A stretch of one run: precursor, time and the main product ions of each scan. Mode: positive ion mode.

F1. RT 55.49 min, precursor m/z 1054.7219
mz;Relative
550.6575;0.239
568.6233;1.000
569.7936;0.022
730.6589;0.179
891.7230;0.023
892.8591;0.328
1037.0317;0.036

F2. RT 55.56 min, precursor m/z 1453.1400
mz;Relative
717.8120;0.058
718.7045;1.000
719.6872;0.427
732.6982;0.111
733.7549;0.065
734.6859;0.650
735.6627;0.285
736.6689;0.030
748.6631;0.124
749.7604;0.052
901.8726;0.032
917.7395;0.085
918.7939;0.043
1393.1819;0.028
1394.2845;0.044

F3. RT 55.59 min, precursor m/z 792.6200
mz;Relative
184.0973;0.044
605.6998;0.132
606.6891;0.165
607.6852;1.000
608.6923;0.033
612.7316;0.199
614.7404;0.025
630.7466;0.047
651.5995;0.163
734.6479;0.069
774.7709;0.023

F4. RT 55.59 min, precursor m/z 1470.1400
mz;Relative
734.6989;0.833
735.6814;1.000
736.6654;0.259
748.6946;0.118
749.6866;0.158
750.8043;0.033
917.7101;0.040
918.7767;0.059
1410.3938;0.034
1411.2690;0.034

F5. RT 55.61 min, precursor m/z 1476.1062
mz;Relative
718.1477;0.047
718.7988;0.245
732.7430;0.068
734.6912;1.000
735.5823;0.024
741.9941;0.077
742.6917;0.875
744.7784;0.110
748.7484;0.150
756.7631;0.119
758.6871;0.233
759.7217;0.033
772.6910;0.046
917.7589;0.073
925.8229;0.029
928.7118;0.025
941.8352;0.027
1417.2548;0.083

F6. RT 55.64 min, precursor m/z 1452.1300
mz;Relative
716.7257;0.048
717.8696;0.067
718.7357;1.000
732.7218;0.112
734.7133;0.663
735.6890;0.066
748.7537;0.135
901.8542;0.028
917.7878;0.084
1393.2705;0.048

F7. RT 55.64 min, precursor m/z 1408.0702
mz;Relative
478.7543;0.061
591.5941;0.022
689.4741;0.031
716.7411;0.065
734.7083;1.000
735.7885;0.180
736.7255;0.095
810.8130;0.122
948.8601;0.021
1403.1566;0.021

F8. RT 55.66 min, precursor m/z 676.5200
mz;Relative
311.3252;0.149
312.3271;0.204
313.2826;0.124
336.2843;0.023
337.2998;0.028
364.3483;0.637
365.3317;1.000
366.3011;0.622
366.9011;0.030
391.3407;0.038
392.3280;0.037
535.6230;0.054
657.6611;0.021
658.6522;0.351

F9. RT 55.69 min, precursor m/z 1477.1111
mz;Relative
718.6862;0.053
719.6545;0.029
733.7490;0.027
734.6719;0.687
735.6870;0.202
736.6310;0.052
742.6805;0.133
743.7435;0.249
744.6842;1.000
748.6846;0.135
756.7708;0.042
757.6061;0.035
758.6900;0.113
759.6920;0.029
760.6984;0.028
917.7242;0.059
927.7291;0.034
1419.2318;0.053

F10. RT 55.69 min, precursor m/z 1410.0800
mz;Relative
436.5175;0.072
481.0880;0.051
551.7263;0.166
692.4716;0.098
693.6763;0.127
718.5547;0.185
732.2050;0.071
734.8523;0.660
735.7734;0.693
736.6859;0.501
737.8789;0.184
784.9261;0.354
810.8726;0.308
812.7950;0.235
858.8951;0.380
859.7611;1.000
876.1532;0.201
1111.5792;0.054

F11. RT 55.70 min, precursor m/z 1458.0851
mz;Relative
575.4901;0.065
601.6772;0.086
602.7675;0.278
716.6017;0.288
717.6581;0.161
718.6735;0.119
720.7175;0.070
721.6979;0.093
723.0707;0.110
734.6608;1.000
735.7926;0.772
736.5581;0.072
742.7354;0.218
743.6639;0.344
784.7850;0.134
859.6060;0.065
908.6241;0.089
1285.3154;0.068

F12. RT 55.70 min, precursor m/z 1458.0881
mz;Relative
424.6655;0.042
575.6212;0.159
601.5925;0.083
716.5232;0.080
718.8024;0.075
719.5325;0.036
720.7192;0.125
721.8236;0.095
722.8010;0.070
723.8341;0.038
734.6901;1.000
735.6157;0.059
736.7715;0.054
742.6669;0.259
756.7527;0.058
784.7225;0.135
832.8550;0.066
888.8815;0.055

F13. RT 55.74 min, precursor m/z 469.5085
mz;Relative
217.2318;0.079
324.3985;0.051
341.7250;0.051
368.4493;0.094
382.4447;0.420
383.2725;0.065
395.8044;0.065
399.4779;0.075
409.4609;0.097
414.6763;0.047
423.4974;0.109
434.4679;0.341
437.6694;0.071
438.8494;0.065
439.7284;0.079
451.4777;1.000
453.3600;0.060
460.9843;0.081

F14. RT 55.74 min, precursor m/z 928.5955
mz;Relative
91.9199;0.054
149.0570;0.067
184.0735;0.335
226.8141;0.054
252.2668;0.099
264.2683;1.000
281.2474;0.600
297.1568;0.054
309.2790;0.649
326.0632;0.076
557.7943;0.050
910.2176;0.054

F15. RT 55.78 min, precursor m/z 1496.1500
mz;Relative
734.7230;0.802
735.7228;0.896
736.7120;0.228
748.7557;0.112
749.7598;0.142
750.8390;0.031
760.7504;0.815
761.7361;1.000
762.7895;0.251
774.7227;0.119
775.7594;0.159
776.7557;0.041
917.7722;0.044
918.8712;0.057
943.8344;0.047
944.8386;0.058
1436.3572;0.072
1437.2909;0.054

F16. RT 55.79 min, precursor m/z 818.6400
mz;Relative
184.0755;0.037
631.7482;0.142
632.7080;0.172
633.7022;1.000
760.7411;0.092
800.8756;0.022

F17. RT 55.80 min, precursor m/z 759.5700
mz;Relative
184.0085;1.000
185.0811;0.163
504.1697;0.025
618.2391;0.028
699.7512;0.055
700.4730;0.149
703.6254;0.026
740.7921;0.020

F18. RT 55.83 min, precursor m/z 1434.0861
mz;Relative
522.6330;0.027
527.6180;0.021
674.6841;0.028
698.7775;0.049
716.7927;0.165
718.6674;0.446
730.9567;0.025
759.8732;0.033
760.8102;1.000
761.8391;0.053
763.0466;0.064
822.6077;0.035
1145.8143;0.023
1164.0465;0.138
1236.7012;0.073
1390.3884;0.116
1399.4521;0.050

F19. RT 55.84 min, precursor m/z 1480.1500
mz;Relative
718.7079;0.833
719.6938;1.000
720.7389;0.262
732.6848;0.090
733.7128;0.104
734.6710;0.125
735.7473;0.085
744.6771;0.114
745.6760;0.141
746.7152;0.067
760.7083;0.526
761.7205;0.741
762.7269;0.228
774.6841;0.120
775.7115;0.137
943.8696;0.077
944.7974;0.096
1420.4807;0.081

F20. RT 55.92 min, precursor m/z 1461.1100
mz;Relative
308.2033;0.052
603.7789;0.027
718.6969;0.048
719.9174;0.021
760.6781;0.577
761.7775;0.372
762.7771;0.042
769.4279;0.024
821.5541;0.038
884.7139;1.000
926.6947;0.089
1286.4851;0.049

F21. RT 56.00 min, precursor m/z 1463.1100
mz;Relative
104.1071;0.108
106.9127;0.060
181.0763;0.041
184.0732;1.000
225.1376;0.048
290.0574;0.047
308.0657;0.482
309.0700;0.062
658.3700;0.051
678.0800;0.041
1050.2679;0.042
1146.9844;0.043
1200.0361;0.044
1234.8784;0.044
1254.5109;0.045
1263.0546;0.063
1268.7167;0.057
1381.8325;0.045

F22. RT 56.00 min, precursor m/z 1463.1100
mz;Relative
308.1833;0.083
504.4729;0.049
703.6284;0.193
718.8374;0.119
719.9098;0.069
732.7856;0.090
744.6671;0.070
745.8983;0.117
760.7795;0.366
761.7783;0.188
762.8669;0.480
763.7565;0.186
774.8222;0.054
884.7982;0.680
885.8425;1.000
886.8621;0.631
944.0176;0.107
944.9015;0.049

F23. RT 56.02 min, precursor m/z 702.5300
mz;Relative
311.3602;0.151
312.3643;0.176
362.4224;0.026
363.4485;0.056
390.3497;0.523
391.3707;1.000
392.3343;0.652
393.1614;0.032
683.7203;0.031
684.7003;0.350

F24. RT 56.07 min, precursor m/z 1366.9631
mz;Relative
560.4974;0.108
595.0490;0.054
597.1450;0.127
668.4509;0.170
717.8848;0.105
760.7325;0.122
761.8326;1.000
764.7340;0.109
810.8566;0.589
811.8201;0.495
977.8811;0.158
994.3245;0.767
1019.0929;0.221
1051.3263;0.394
1207.3070;0.102
1255.2574;0.209
1335.2389;0.405

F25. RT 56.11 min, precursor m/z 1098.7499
mz;Relative
594.7056;0.172
612.6918;1.000
613.6709;0.039
774.7740;0.172
936.8838;0.304
1080.9919;0.072

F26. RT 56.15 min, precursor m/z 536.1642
mz;Relative
149.0448;0.480
167.0553;0.181
221.0841;0.095
223.0634;0.098
225.0427;0.036
239.0948;0.059
281.0510;0.532
299.0616;1.000
326.9648;0.028
340.3210;0.063
341.0176;0.074
344.9761;0.220
355.0693;0.023
359.0282;0.158
415.0363;0.443
503.1071;0.027

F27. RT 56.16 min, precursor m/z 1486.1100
mz;Relative
444.8643;0.036
674.8458;0.096
718.7988;0.327
722.2098;0.053
725.9202;0.057
726.8881;0.122
735.6484;0.145
739.7046;0.070
744.6823;0.328
750.6208;0.035
760.7831;1.000
761.7221;0.881
762.6862;0.818
770.8820;0.119
783.9789;0.122
786.7972;0.619
1305.3694;0.046
1339.1465;0.145

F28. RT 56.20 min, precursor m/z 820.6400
mz;Relative
183.9971;0.555
522.4385;0.023
633.8110;0.061
635.5654;0.267
637.6545;0.079
715.7484;0.038
718.9097;0.034
760.0466;0.027
760.8646;0.054
761.7148;0.154
762.7728;0.113
763.7771;0.023
802.7273;1.000
803.7277;0.030

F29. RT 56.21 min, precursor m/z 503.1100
mz;Relative
149.0448;0.941
167.0553;0.380
221.0841;0.206
239.0947;0.116
281.0509;0.546
299.0614;1.000
326.9644;0.057
341.0172;0.118
344.9762;0.400
359.0282;0.286
415.0360;0.772
503.1068;0.040

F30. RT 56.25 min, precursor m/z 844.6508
mz;Relative
184.0742;0.110
603.7773;0.031
657.7845;0.130
658.7513;0.158
659.7316;1.000
660.9713;0.059
784.7319;0.033
785.8182;0.028
786.8046;0.187
826.8237;0.229

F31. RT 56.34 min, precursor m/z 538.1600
mz;Relative
149.0449;0.794
151.0417;0.204
167.0554;0.279
169.0518;0.098
221.0844;0.101
281.0510;0.409
282.0513;0.190
283.0479;0.502
299.0616;0.797
300.0623;0.402
301.0588;1.000
344.9757;0.092
345.9778;0.091
346.9740;0.291
359.0288;0.099
361.0261;0.202
416.0357;0.124
417.0350;0.687

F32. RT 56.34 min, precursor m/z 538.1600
mz;Relative
281.0793;0.083
282.0498;0.041
283.0456;0.110
505.1454;0.381
521.1634;1.000

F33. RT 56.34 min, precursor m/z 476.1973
mz;Relative
109.1010;0.029
123.1170;0.025
149.0447;0.895
167.0553;0.333
209.0123;0.046
221.0840;1.000
225.0427;0.916
227.0221;0.052
239.0945;0.588
281.0507;0.360
285.0094;0.050
295.1028;0.593
299.0614;0.691
313.1133;0.099
355.0700;0.085
369.1208;0.325

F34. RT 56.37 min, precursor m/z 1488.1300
mz;Relative
104.1072;0.253
106.9119;0.053
184.0731;0.669
216.1718;0.039
308.0659;1.000
309.0670;0.059
402.2614;0.041
486.4684;0.046
621.1915;0.055
694.3504;0.044
977.1002;0.040
997.9134;0.053
1033.7354;0.040
1160.7355;0.055
1297.5282;0.069
1310.0068;0.054
1377.6294;0.045
1429.5873;0.045

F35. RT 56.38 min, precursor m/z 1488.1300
mz;Relative
308.2350;0.170
718.8776;0.136
732.9288;0.094
743.8881;0.069
744.6196;0.117
760.6470;0.108
761.5438;0.065
763.8226;0.132
770.8358;0.162
786.6932;0.448
787.8152;0.533
788.6614;0.352
884.7924;0.765
885.8356;1.000
910.1316;0.080
910.8147;0.558
911.8403;0.859
1286.2003;0.063

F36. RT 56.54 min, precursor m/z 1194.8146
mz;Relative
563.3999;0.223
619.3760;0.299
675.4913;0.396
729.3514;0.703
731.5331;0.622
783.9911;0.051
785.3448;1.000
786.5824;0.057
787.7549;0.119
840.1721;0.088
841.3721;0.967
842.1932;0.055
843.5562;0.130
895.9160;0.045
896.9073;0.129
897.6260;0.341
899.7751;0.142
953.5802;0.148

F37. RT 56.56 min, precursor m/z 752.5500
mz;Relative
184.0335;0.024
361.2740;0.141
362.2813;0.245
363.2758;0.156
364.2775;0.188
365.2740;0.283
366.2824;0.142
387.3275;0.064
388.3269;0.171
389.2815;0.135
390.2902;0.589
391.3100;1.000
392.3148;0.504
611.5972;0.242
628.6702;0.058
693.6757;0.023
734.7543;0.629
735.7212;0.032

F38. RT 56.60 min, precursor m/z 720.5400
mz;Relative
95.0856;0.031
184.0732;1.000
185.0767;0.175
186.0779;0.066
577.5186;0.023
579.5254;0.211

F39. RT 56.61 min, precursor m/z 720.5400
mz;Relative
184.0663;0.418
185.0504;0.120
577.6935;0.108
578.6755;0.232
579.6210;1.000
580.2944;0.051
702.7036;0.025

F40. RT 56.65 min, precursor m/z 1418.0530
mz;Relative
337.3042;0.033
364.4027;0.111
390.4730;0.023
559.6932;0.020
577.5798;1.000
578.2874;0.037
700.5677;0.375
717.7528;0.034
718.6109;0.563
940.8313;0.119

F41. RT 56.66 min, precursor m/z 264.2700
mz;Relative
93.0901;0.226
95.1186;0.182
107.1242;0.203
121.1360;0.276
132.0744;0.518
133.8355;0.117
150.1961;0.026
151.1701;0.068
163.8014;0.039
194.1782;0.049
201.1932;0.200
220.2789;0.259
222.7946;0.162
246.2741;1.000

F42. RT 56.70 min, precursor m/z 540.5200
mz;Relative
268.3265;0.023
272.3102;0.035
300.2937;0.033
504.6668;0.024
520.6471;0.020
521.5972;0.082
522.5803;1.000
523.3607;0.147

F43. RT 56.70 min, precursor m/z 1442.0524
mz;Relative
361.3222;0.119
364.3357;0.241
577.6113;1.000
578.6272;0.042
583.7235;0.036
601.6392;0.262
700.6202;0.103
706.7677;0.023
718.6912;0.714
723.6210;0.048
724.7159;0.823
742.6685;0.269
786.8370;0.338
787.7673;0.091
788.8356;0.028
940.8959;0.175
964.9431;0.038

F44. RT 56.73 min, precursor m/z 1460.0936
mz;Relative
341.3953;0.087
577.6252;1.000
578.6872;0.034
601.6390;0.990
602.8751;0.053
718.5983;0.596
740.5240;0.039
741.9270;0.197
742.7568;0.930
760.7620;0.116
787.0068;0.077
787.8322;0.040
1319.2428;0.034

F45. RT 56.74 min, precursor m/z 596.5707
mz;Relative
272.2061;0.131
299.3324;0.063
340.4160;0.099
352.3426;0.101
468.4952;0.081
482.6557;0.140
508.7405;0.083
512.7628;0.054
520.6400;0.146
521.7635;0.055
534.7242;0.158
535.7816;0.056
538.6266;0.369
540.6178;0.212
552.4860;0.070
561.5657;0.122
578.6531;1.000
579.6942;0.402

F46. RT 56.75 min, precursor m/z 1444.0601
mz;Relative
337.2763;0.054
364.3310;0.078
390.2858;0.163
577.5928;1.000
578.6088;0.281
579.5759;0.081
718.6411;0.564
719.6969;0.129
720.7499;0.080
724.6110;0.083
725.6799;0.207
726.6295;0.651
786.7772;0.051
787.7856;0.104
788.7596;0.047
942.0223;0.043
942.8892;0.050
966.9674;0.153

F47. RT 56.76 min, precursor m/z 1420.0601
mz;Relative
337.3892;0.036
338.2915;0.055
364.3859;0.130
365.4053;0.089
560.7732;0.050
577.6454;0.643
578.6586;1.000
579.6360;0.480
700.7030;0.251
701.7128;0.368
702.7684;0.293
717.9441;0.039
718.6608;0.349
719.6661;0.547
720.6888;0.375
942.0841;0.179
943.0317;0.095
1279.4208;0.048

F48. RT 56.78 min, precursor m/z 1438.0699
mz;Relative
577.5751;0.688
578.6118;1.000
579.6084;0.467
718.6271;0.381
719.6155;0.568
720.5963;0.295

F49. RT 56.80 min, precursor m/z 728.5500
mz;Relative
337.2932;0.153
338.3025;0.215
339.3107;0.118
340.3792;0.030
388.3265;0.070
389.3442;0.099
390.3404;0.708
391.3087;1.000
392.3007;0.477
709.6263;0.182
710.6667;0.290

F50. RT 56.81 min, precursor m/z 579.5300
mz;Relative
123.1192;0.097
135.1032;0.123
136.0966;0.066
137.1619;0.077
149.1621;0.095
151.1771;0.086
165.1711;0.067
239.2760;0.511
240.2729;0.404
247.2897;0.171
248.3006;0.201
265.3075;0.990
266.2910;1.000
267.2079;0.142
321.3426;0.161
322.3402;0.243
505.6742;0.064
560.7128;0.105

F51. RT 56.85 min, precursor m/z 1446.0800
mz;Relative
337.3833;0.070
390.3256;0.217
391.3383;0.151
577.6370;0.769
578.6423;1.000
579.6193;0.469
580.2988;0.041
585.6533;0.055
586.7670;0.054
718.5977;0.332
719.6621;0.636
720.6537;0.267
726.6542;0.464
727.7120;0.705
728.7054;0.338
967.3699;0.065
968.0500;0.086
969.0618;0.161

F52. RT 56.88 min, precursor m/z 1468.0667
mz;Relative
361.3606;0.089
390.3537;0.207
577.6466;0.628
601.6350;0.053
603.8606;0.061
609.7700;0.033
627.7167;0.167
700.6793;0.081
718.6659;0.357
724.7182;0.099
726.6523;0.105
732.6210;0.028
742.6555;0.108
744.5504;0.041
750.6244;1.000
768.5168;0.134
966.9412;0.110
991.1115;0.041

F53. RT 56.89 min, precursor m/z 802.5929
mz;Relative
184.0217;0.480
198.1504;0.028
271.3240;0.022
419.4406;0.025
501.4756;0.025
513.6580;0.023
522.6590;0.024
561.6044;0.050
603.7722;0.032
617.6312;0.184
619.6957;0.044
661.6873;1.000
662.5056;0.021
743.0275;0.059
743.8054;0.109
744.6492;0.247
784.6981;0.408
785.9373;0.035

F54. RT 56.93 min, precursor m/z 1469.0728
mz;Relative
390.3740;0.202
391.3096;0.029
577.6074;0.059
578.5719;0.088
579.7115;0.053
603.6065;1.000
628.6282;0.035
718.7043;0.038
719.7552;0.062
720.7222;0.045
726.6555;0.345
744.0292;0.089
744.7082;0.522
750.6742;0.052
751.6827;0.123
752.6636;0.085
768.8850;0.035
992.9644;0.096

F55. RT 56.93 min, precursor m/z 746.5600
mz;Relative
184.0732;1.000
185.0768;0.107
186.0775;0.042
266.2560;0.022
603.5346;0.048
604.5368;0.078
605.5411;0.590
703.4666;0.025

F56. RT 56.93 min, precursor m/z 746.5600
mz;Relative
184.0251;0.110
603.6305;0.088
604.6689;0.138
605.6288;1.000
703.6665;0.030

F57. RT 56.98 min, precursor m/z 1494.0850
mz;Relative
339.3630;0.075
361.3337;0.085
390.3144;0.514
603.6080;1.000
627.5943;0.930
726.6564;0.424
732.7021;0.075
734.7679;0.162
744.6095;0.525
748.7888;0.077
750.7664;0.730
760.7924;0.378
761.7197;0.096
768.6116;0.716
774.8575;0.081
787.7775;0.119
992.9504;0.103
1017.1700;0.090

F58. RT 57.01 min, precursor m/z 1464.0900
mz;Relative
577.7008;0.450
578.6438;0.676
579.6945;0.292
603.6375;0.647
604.6277;1.000
605.6003;0.473
718.6029;0.275
719.6221;0.439
720.6942;0.221
744.6146;0.504
745.7007;0.643
746.6849;0.401
1323.3995;0.025

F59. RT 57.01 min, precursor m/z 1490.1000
mz;Relative
603.6510;0.677
604.6255;1.000
605.6044;0.473
628.6836;0.032
744.7042;0.399
745.6374;0.618
746.6323;0.310
772.7231;0.023

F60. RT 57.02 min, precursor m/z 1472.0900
mz;Relative
337.3925;0.077
390.3285;0.174
391.3380;0.138
587.6775;0.034
603.6284;0.601
604.6045;1.000
605.6744;0.496
726.6080;0.252
727.6041;0.518
728.6023;0.274
744.6903;0.365
745.6942;0.611
746.7752;0.339
752.7134;0.028
993.1193;0.046
994.0300;0.076
994.9125;0.115
1331.1577;0.028

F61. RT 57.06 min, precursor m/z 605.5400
mz;Relative
135.1059;0.131
136.0444;0.050
149.1291;0.072
151.1872;0.064
165.2079;0.079
177.1980;0.076
247.2285;0.213
248.2462;0.203
265.2661;1.000
266.2514;0.924
267.2554;0.315
321.2924;0.273
322.2973;0.352
323.3572;0.111
530.6247;0.267
531.6068;0.222
549.4879;0.263
587.7342;0.089

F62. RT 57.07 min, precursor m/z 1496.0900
mz;Relative
390.2793;0.289
391.3761;0.210
603.6539;0.752
604.6453;1.000
605.6422;0.409
627.6963;0.171
629.7101;0.188
735.7723;0.238
744.6680;0.390
745.6533;0.507
746.7119;0.333
750.7266;0.452
751.6934;0.782
752.6439;0.452
760.6899;0.274
761.6978;0.267
769.6716;0.206
994.9763;0.171

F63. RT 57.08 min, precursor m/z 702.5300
mz;Relative
311.2556;0.044
312.2799;0.047
313.2552;0.035
337.2704;0.140
338.2959;0.227
339.3013;0.125
362.2553;0.024
363.2682;0.041
364.2955;0.648
365.2819;0.837
366.2655;0.423
389.3006;0.034
390.2889;0.211
391.3145;0.340
392.2899;0.214
561.5729;1.000
683.7038;0.132
684.6473;0.385

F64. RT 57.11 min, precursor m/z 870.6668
mz;Relative
184.0376;0.148
224.2020;0.121
591.4490;0.023
615.6014;0.061
637.6666;0.027
683.7950;0.024
684.7777;0.027
685.7766;0.305
742.8900;0.038
758.6948;0.064
771.7103;0.023
772.4739;0.027
778.5435;0.024
794.7841;0.037
811.6937;0.058
812.7417;1.000
835.7323;0.049
852.7775;0.282

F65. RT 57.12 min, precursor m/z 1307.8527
mz;Relative
517.6038;0.139
522.4596;0.098
704.3314;0.249
744.6104;0.154
770.7968;0.177
774.7490;0.133
786.7391;0.086
841.7240;0.071
918.2610;0.072
943.0933;0.081
979.1376;0.087
1015.9285;0.198
1016.9828;1.000
1041.5320;0.156
1104.8927;0.197
1228.3420;0.068
1256.2197;0.178
1290.6309;0.150

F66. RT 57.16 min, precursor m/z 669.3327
mz;Relative
277.2739;0.090
295.2927;0.910
339.9949;0.276
613.5592;0.024
650.8120;0.121
652.2711;1.000

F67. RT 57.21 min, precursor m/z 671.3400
mz;Relative
277.2925;0.091
295.3105;0.466
296.3055;0.224
297.3105;0.223
340.0390;0.073
341.0235;0.057
342.0943;0.156
540.6684;0.039
613.5632;0.027
614.5894;0.029
615.7064;0.020
652.1121;0.031
653.0243;0.170
654.3444;1.000
655.0165;0.040

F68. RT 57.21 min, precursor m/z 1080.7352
mz;Relative
264.2620;0.022
309.2791;0.053
576.6647;0.398
577.3116;0.022
594.7453;0.061
738.8555;0.071
756.8163;0.021
900.9305;0.116
918.7596;0.098
1062.8541;1.000
1063.9846;0.036

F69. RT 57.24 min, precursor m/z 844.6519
mz;Relative
184.1608;0.035
281.3174;0.021
309.2913;0.051
589.4176;0.032
657.8037;0.055
659.0935;0.177
659.8105;1.000
689.8296;0.022
785.9340;0.026
786.7488;0.368
826.7397;0.069

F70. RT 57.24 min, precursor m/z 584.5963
mz;Relative
228.2387;0.040
242.2669;0.039
284.3362;0.079
296.3648;0.370
299.3335;0.093
312.3477;0.040
328.3885;0.030
454.5369;0.037
468.5681;0.229
482.5758;0.355
496.5925;0.329
522.7297;0.051
524.6567;0.089
527.4767;0.101
528.4731;0.258
548.6505;0.041
566.6703;1.000
567.6135;0.051

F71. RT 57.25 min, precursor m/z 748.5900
mz;Relative
184.0750;1.000
227.2036;0.040
311.3514;0.066
604.6740;0.042
605.6566;0.180
606.6865;0.146
607.6722;0.428
705.6223;0.125
730.7150;0.020

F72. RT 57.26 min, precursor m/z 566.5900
mz;Relative
296.3401;0.074
354.3881;0.032
503.6036;0.045
509.3100;0.028
510.3630;0.095
531.5522;0.052
547.7122;0.051
548.6995;0.684
549.6061;1.000

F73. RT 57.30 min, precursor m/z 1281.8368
mz;Relative
452.2711;0.113
479.9872;0.098
496.4428;0.286
545.8511;0.133
564.3127;0.098
648.7100;0.443
680.3354;0.124
716.6757;0.273
776.9010;0.112
786.8762;1.000
817.8105;0.174
836.8762;0.407
889.8735;0.237
937.9685;0.434
1166.1979;0.136
1222.8213;0.343
1247.1697;0.272
1264.1127;0.712

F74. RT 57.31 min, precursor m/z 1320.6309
mz;Relative
355.2397;0.305
421.2034;0.401
435.1528;0.266
734.6431;0.769
735.7091;0.376
752.6761;0.181
786.7325;0.272
787.7838;0.143
915.4076;0.121
1029.0140;0.691
1030.0773;1.000
1072.8060;0.139
1115.8260;0.223
1123.1652;0.400
1268.2689;0.172
1275.0912;0.580
1302.1710;0.165
1308.9370;0.113

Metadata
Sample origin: Homo sapiens
MS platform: LTQ Orbitrap Velos
Sample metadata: time: 0 h; treatment: mock infection; material: primary human airway epithelial cells; method: lipidomics LC-MS/MS positive mode, HSS T3 column, LTQ Orbitrap Velos
Study: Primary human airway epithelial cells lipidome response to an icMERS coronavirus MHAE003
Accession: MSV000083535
